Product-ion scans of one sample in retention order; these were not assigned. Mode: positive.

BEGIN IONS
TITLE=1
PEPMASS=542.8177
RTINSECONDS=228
169.1515 17
197.1427 24
198.1489 5
199.1269 4
213.1061 5
230.1269 23
263.1503 100
264.1522 13
266.1275 4
280.1746 5
296.2072 22
297.2059 5
298.1874 13
331.1681 15
360.1975 46
361.2007 9
395.2723 5
397.2467 7
END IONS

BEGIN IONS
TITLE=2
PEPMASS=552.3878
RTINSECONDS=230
183.1651 32
184.1673 3
211.1585 54
212.1615 7
229.1684 100
230.1703 16
306.2272 4
324.2351 7
342.2468 4
439.2957 2
END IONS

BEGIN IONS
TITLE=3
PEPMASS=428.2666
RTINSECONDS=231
120.0994 9
145.0681 9
169.1497 25
171.1311 28
184.1501 9
197.1430 44
199.1234 52
202.1236 20
263.1504 50
280.1758 29
284.6960 24
296.2060 32
297.2081 12
298.1865 100
299.1888 12
369.2565 14
379.2435 9
397.2491 52
END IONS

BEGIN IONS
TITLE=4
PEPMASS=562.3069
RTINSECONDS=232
120.1015 25
129.1232 16
169.1525 10
181.1147 11
197.1413 8
209.1056 13
217.1456 14
226.1651 27
244.1479 9
245.1369 10
263.1501 100
264.1568 14
279.1838 12
326.1814 14
342.1926 9
373.2278 12
389.2275 11
536.2844 15
END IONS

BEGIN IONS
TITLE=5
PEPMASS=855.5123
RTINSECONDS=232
169.1487 6
197.1475 6
199.1251 6
263.1507 31
264.1519 6
296.2085 10
298.1864 38
341.1917 6
360.1978 100
361.2019 19
362.2047 5
369.2563 8
397.2488 43
398.2518 10
459.2577 6
468.3198 10
496.3151 32
497.3173 9
END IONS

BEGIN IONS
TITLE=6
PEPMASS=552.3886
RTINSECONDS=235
183.1649 23
184.1697 2
211.1582 48
212.1616 4
229.1682 100
230.1704 16
244.1409 2
306.2261 4
324.2360 8
325.2410 2
342.2455 5
421.2851 2
END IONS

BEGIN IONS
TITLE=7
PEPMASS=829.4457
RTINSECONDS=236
115.1085 5
209.1068 11
226.1326 25
244.1418 33
245.1436 8
296.1732 4
323.1809 9
341.1896 100
342.1927 19
395.2335 9
406.2140 11
434.2076 20
435.2063 6
436.2570 5
526.2716 10
531.2584 6
645.3410 5
673.3378 9
END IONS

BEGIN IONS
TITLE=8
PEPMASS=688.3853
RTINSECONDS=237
116.0910 13
155.0998 14
169.1497 100
197.1420 28
217.1462 8
229.1677 13
251.1600 10
310.2192 9
338.1427 90
339.1464 17
385.2274 12
393.2277 8
409.2136 73
410.2291 11
437.2070 59
438.2097 16
573.3150 10
683.3912 10
END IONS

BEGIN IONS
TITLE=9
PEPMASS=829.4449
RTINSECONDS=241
115.1074 5
209.1060 10
226.1315 22
244.1416 32
245.1418 6
278.1610 5
323.1799 7
341.1894 100
342.1918 15
395.2333 9
406.2135 8
434.2065 20
435.2112 6
436.2550 6
526.2704 9
531.2568 5
645.3412 5
673.3354 9
END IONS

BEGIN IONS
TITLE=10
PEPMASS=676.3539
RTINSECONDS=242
104.0751 6
120.1012 11
129.1218 8
166.1018 7
169.1483 8
181.1121 8
197.1435 7
201.1203 7
209.1062 8
217.1464 17
226.1666 31
229.1144 9
245.1405 11
263.1501 100
264.1538 14
326.1759 11
376.1755 15
389.2219 11
END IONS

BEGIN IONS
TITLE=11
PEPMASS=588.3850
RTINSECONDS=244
120.1007 9
183.1650 44
184.1663 7
211.1582 59
212.1586 10
217.1473 20
245.1390 33
246.1428 6
263.1507 100
264.1509 25
306.2255 7
324.2361 13
358.2184 16
359.2112 6
376.2268 4
441.3061 5
471.3006 4
473.2767 6
END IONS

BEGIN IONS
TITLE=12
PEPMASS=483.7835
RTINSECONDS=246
140.0900 12
169.1513 66
184.1569 11
197.1443 75
263.1512 100
264.1508 23
292.1393 19
294.1913 15
296.2064 83
297.2105 13
310.1495 39
360.1979 51
361.2023 11
367.2776 13
381.2194 32
393.2559 22
395.2714 40
409.2162 30
END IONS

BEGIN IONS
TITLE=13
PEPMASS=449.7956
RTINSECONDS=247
112.1077 10
120.1016 6
142.1156 11
155.0992 11
156.1110 5
157.1255 9
169.1257 26
183.1647 13
197.1178 24
214.1434 36
217.1462 11
231.1834 7
311.1923 11
413.2333 33
414.2383 9
430.2595 100
431.2626 23
441.2261 11
END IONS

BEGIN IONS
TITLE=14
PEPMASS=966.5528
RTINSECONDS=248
169.1494 5
197.1452 2
263.1499 23
264.1526 4
268.2118 2
296.2047 2
310.1496 4
360.1980 100
361.2013 19
362.2023 3
381.2189 7
409.2130 19
410.2127 4
459.2616 2
480.2843 6
508.2769 18
509.2815 5
607.3470 3
END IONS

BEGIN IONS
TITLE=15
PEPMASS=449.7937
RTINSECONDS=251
112.1102 6
142.1140 7
155.1003 12
157.1253 8
169.1262 21
183.1626 14
186.1514 7
197.1174 22
214.1433 42
217.1469 11
231.1844 9
294.1673 8
311.1929 15
413.2328 27
414.2375 8
430.2593 100
431.2617 33
441.2261 13
END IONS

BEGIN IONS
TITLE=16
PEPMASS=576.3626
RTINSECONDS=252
155.0992 31
183.1667 25
211.1595 18
231.1817 36
254.1607 11
313.7053 24
331.2044 20
342.2099 49
342.7139 29
356.2068 33
390.7358 78
391.2378 49
391.7383 12
404.7309 100
405.2344 39
410.2545 29
447.2759 16
467.2720 13
END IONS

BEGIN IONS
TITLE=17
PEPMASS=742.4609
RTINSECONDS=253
155.0992 35
183.1646 56
211.1588 100
217.1475 17
231.1826 34
245.1395 14
284.1508 27
302.1602 32
324.2362 62
325.2380 11
370.2169 13
371.2129 17
399.2092 33
441.3105 81
442.3143 19
484.2954 24
512.2875 29
597.3765 12
END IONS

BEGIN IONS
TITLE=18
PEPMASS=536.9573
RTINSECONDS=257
120.1005 12
129.1227 28
136.0950 13
169.1487 28
197.1416 15
213.1365 9
217.1454 29
226.1673 47
227.1715 8
240.1465 22
245.1399 23
261.1256 8
263.1499 100
264.1557 17
326.1798 16
355.1994 11
371.1960 15
389.2009 20
END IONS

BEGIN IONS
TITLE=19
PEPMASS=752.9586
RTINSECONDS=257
183.1644 4
195.1277 3
197.1414 3
211.1580 5
263.1507 57
264.1534 9
296.2063 3
308.2068 5
360.1987 100
361.2019 20
362.2063 3
409.2464 4
537.3068 3
638.3502 5
751.4380 3
END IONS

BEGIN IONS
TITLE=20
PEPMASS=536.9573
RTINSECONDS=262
120.1010 14
129.1222 32
136.0955 14
169.1495 24
197.1423 10
217.1469 30
226.1684 41
227.1676 10
240.1461 17
241.1317 11
245.1415 17
258.1569 11
263.1507 100
264.1544 20
326.1795 15
371.1934 14
376.1753 11
389.2056 13
END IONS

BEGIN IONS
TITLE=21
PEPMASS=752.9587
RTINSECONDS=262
126.0764 3
183.1647 3
195.1273 4
197.1431 3
211.1579 5
263.1505 59
264.1538 11
296.2030 2
308.2071 4
360.1986 100
361.2015 19
362.2050 5
409.2467 3
537.3052 4
620.3394 2
638.3503 4
751.4344 4
END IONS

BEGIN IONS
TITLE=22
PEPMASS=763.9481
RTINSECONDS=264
126.0745 4
183.1649 16
195.1254 4
211.1581 15
212.1574 4
263.1505 44
264.1555 7
308.2038 10
360.1977 100
361.2009 21
362.2029 3
382.1816 7
409.2526 3
459.2603 3
527.8010 3
707.4006 19
707.9018 17
708.4011 7
END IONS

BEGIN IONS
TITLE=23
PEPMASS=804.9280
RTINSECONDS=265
129.1238 12
166.1033 11
181.1120 6
197.1458 5
215.1304 5
217.1429 7
226.1652 6
240.1505 8
258.1562 8
263.1500 100
264.1541 20
326.1798 9
360.2021 7
361.1964 6
374.1754 9
389.1982 14
588.3027 6
673.8403 7
END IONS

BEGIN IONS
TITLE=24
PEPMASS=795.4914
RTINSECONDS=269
169.1498 31
181.1130 25
183.1637 54
197.1433 26
199.1213 55
209.1056 56
211.1581 75
227.1163 48
231.1832 100
280.1767 91
308.1702 47
324.2395 32
326.1783 51
393.2521 65
421.2505 36
439.2576 27
441.3106 55
478.2659 27
END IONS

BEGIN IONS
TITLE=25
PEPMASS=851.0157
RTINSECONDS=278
169.1507 49
183.1650 20
197.1431 13
211.1591 28
231.1831 44
324.2372 18
338.1438 51
339.1472 7
409.2134 55
410.2193 10
437.2072 100
438.2090 22
441.3105 27
461.2715 9
550.2885 23
607.3085 10
615.8746 8
630.8432 8
END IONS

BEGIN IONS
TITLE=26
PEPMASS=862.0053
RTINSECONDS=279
169.1504 85
183.1641 36
197.1427 22
211.1591 36
231.1838 73
338.1440 71
409.2137 65
437.2069 100
438.2114 22
441.3117 28
500.2898 44
649.8178 38
650.3152 28
740.8900 29
741.3926 24
741.9327 20
754.8873 36
755.3870 31
END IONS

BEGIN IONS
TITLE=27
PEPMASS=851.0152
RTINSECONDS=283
169.1507 42
183.1655 16
197.1425 10
211.1594 29
231.1837 55
324.2372 14
338.1437 53
339.1476 8
409.2141 55
410.2191 15
437.2075 100
438.2107 22
441.3121 25
442.3133 8
461.2729 9
550.2848 20
551.2919 8
607.3079 7
END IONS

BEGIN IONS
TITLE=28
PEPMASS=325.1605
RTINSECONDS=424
105.0549 5
152.0808 9
165.0883 10
166.0954 8
167.1025 80
168.1076 9
177.0869 28
178.0936 63
179.0994 34
180.1051 6
194.0875 20
195.0958 100
196.1002 21
205.0812 60
206.0812 15
223.0889 84
224.0927 16
233.0747 24
END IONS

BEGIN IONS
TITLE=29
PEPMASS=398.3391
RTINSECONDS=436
98.0828 5
127.0557 2
128.0897 7
138.1479 18
139.1531 3
144.0861 3
156.0845 5
166.1388 6
184.1484 26
185.1514 2
212.1410 4
230.1521 5
284.2688 2
352.3281 100
353.3318 27
354.3375 2
END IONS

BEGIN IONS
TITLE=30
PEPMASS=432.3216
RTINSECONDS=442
91.0771 3
99.0665 3
119.1020 4
172.1278 15
200.1217 13
218.1302 49
219.1337 4
246.1231 15
264.1335 4
386.3111 100
387.3155 19
END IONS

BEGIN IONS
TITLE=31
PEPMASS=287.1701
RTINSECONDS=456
180.0962 100
181.1005 14
182.1090 3
195.1055 2
197.1198 3
198.1300 10
271.1319 2
285.1516 3
287.1671 3
END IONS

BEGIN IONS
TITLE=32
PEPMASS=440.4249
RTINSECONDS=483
102.1134 5
283.2731 57
284.2769 14
300.2991 16
340.3297 100
341.3318 21
342.3364 3
384.3560 2
END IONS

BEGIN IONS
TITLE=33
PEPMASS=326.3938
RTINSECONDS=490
186.2399 17
187.2426 4
326.3900 100
END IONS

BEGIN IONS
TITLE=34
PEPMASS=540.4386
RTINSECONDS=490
102.1124 7
123.1392 3
281.2200 5
283.2723 36
284.2782 6
340.3292 100
341.3314 31
342.3341 3
366.3391 6
END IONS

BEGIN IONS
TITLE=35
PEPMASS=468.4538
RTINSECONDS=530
102.1130 7
311.3033 66
312.3086 13
328.3285 15
329.3343 4
368.3582 100
369.3623 23
370.3654 3
412.3835 2
END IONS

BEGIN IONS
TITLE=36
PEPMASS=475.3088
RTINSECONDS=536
251.0585 98
252.0619 12
269.0700 3
307.1187 100
308.1227 22
363.1781 61
364.1827 16
365.1838 2
END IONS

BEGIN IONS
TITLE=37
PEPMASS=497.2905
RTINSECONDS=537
308.1226 10
309.1227 11
364.1820 11
441.2182 100
442.2248 29
END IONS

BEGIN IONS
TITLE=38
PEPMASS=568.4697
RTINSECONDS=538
311.3027 29
312.3012 5
368.3562 100
369.3609 18
394.3791 6
END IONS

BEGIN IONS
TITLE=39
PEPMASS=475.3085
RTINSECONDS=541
251.0587 100
252.0630 9
269.0685 2
307.1184 94
308.1207 20
309.1288 2
363.1779 64
364.1812 16
END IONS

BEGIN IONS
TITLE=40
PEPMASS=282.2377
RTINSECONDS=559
134.1153 100
135.1211 8
210.1438 18
211.1492 24
212.1516 4
224.1574 5
END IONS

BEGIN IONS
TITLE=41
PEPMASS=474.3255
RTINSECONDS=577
250.0739 29
251.0663 4
306.1342 76
307.1348 13
362.1945 100
363.1956 26
364.1969 3
418.2549 9
419.2526 3
END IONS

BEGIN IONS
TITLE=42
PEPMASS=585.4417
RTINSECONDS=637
163.1278 13
173.1126 14
203.1561 9
219.1870 100
220.1884 22
249.1384 22
267.1477 17
305.1974 33
306.1996 7
321.1947 6
323.2079 14
379.2642 17
380.2700 6
455.2961 6
473.3044 7
511.3571 8
529.3640 9
END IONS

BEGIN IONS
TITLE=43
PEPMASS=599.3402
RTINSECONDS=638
599.3242 100
END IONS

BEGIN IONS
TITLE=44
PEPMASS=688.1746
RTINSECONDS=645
223.0774 52
225.0580 39
267.0110 15
281.0621 13
285.0201 45
286.0215 18
287.0158 11
299.0719 46
300.0702 16
341.0272 31
342.0226 13
355.0750 89
356.0756 51
357.0756 33
359.0341 100
360.0359 42
361.0354 26
429.0938 13
END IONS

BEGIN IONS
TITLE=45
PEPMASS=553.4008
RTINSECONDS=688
263.2086 6
312.1790 3
313.1890 100
314.1929 16
315.1902 5
550.6285 5
551.6318 3
END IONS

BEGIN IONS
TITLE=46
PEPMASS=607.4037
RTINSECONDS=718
121.9868 10
123.9856 5
124.1083 34
125.1077 4
131.9817 3
132.1227 3
145.0007 8
146.9983 4
150.1456 14
166.1175 7
182.2059 100
183.2096 15
207.1363 3
247.1778 7
282.2889 4
357.2664 4
401.2925 5
445.3177 3
END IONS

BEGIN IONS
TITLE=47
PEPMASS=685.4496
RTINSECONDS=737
552.3331 100
END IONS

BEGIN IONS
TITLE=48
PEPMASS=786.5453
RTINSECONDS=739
122.1199 3
123.1124 23
124.1081 100
125.1056 10
128.1306 2
383.1425 6
439.2039 9
440.2090 4
495.2671 28
496.2689 9
497.2755 4
551.3289 32
552.3334 11
553.3345 3
607.3920 26
608.3961 10
663.4512 7
664.4641 3
END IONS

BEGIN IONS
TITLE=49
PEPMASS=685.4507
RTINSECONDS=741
440.2154 67
496.2724 93
497.2672 67
553.3342 100
END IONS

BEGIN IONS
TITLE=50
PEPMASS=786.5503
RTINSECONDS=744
123.1127 12
124.1086 100
125.1061 19
439.2053 9
495.2690 21
496.2747 8
551.3326 18
552.3363 9
607.3901 28
608.3957 9
609.3973 5
663.4547 8
END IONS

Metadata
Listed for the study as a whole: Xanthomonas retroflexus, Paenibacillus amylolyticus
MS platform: microTOF LC
Extract: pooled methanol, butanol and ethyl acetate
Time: 24 h
Medium: 50% tryptic soy agar
Project: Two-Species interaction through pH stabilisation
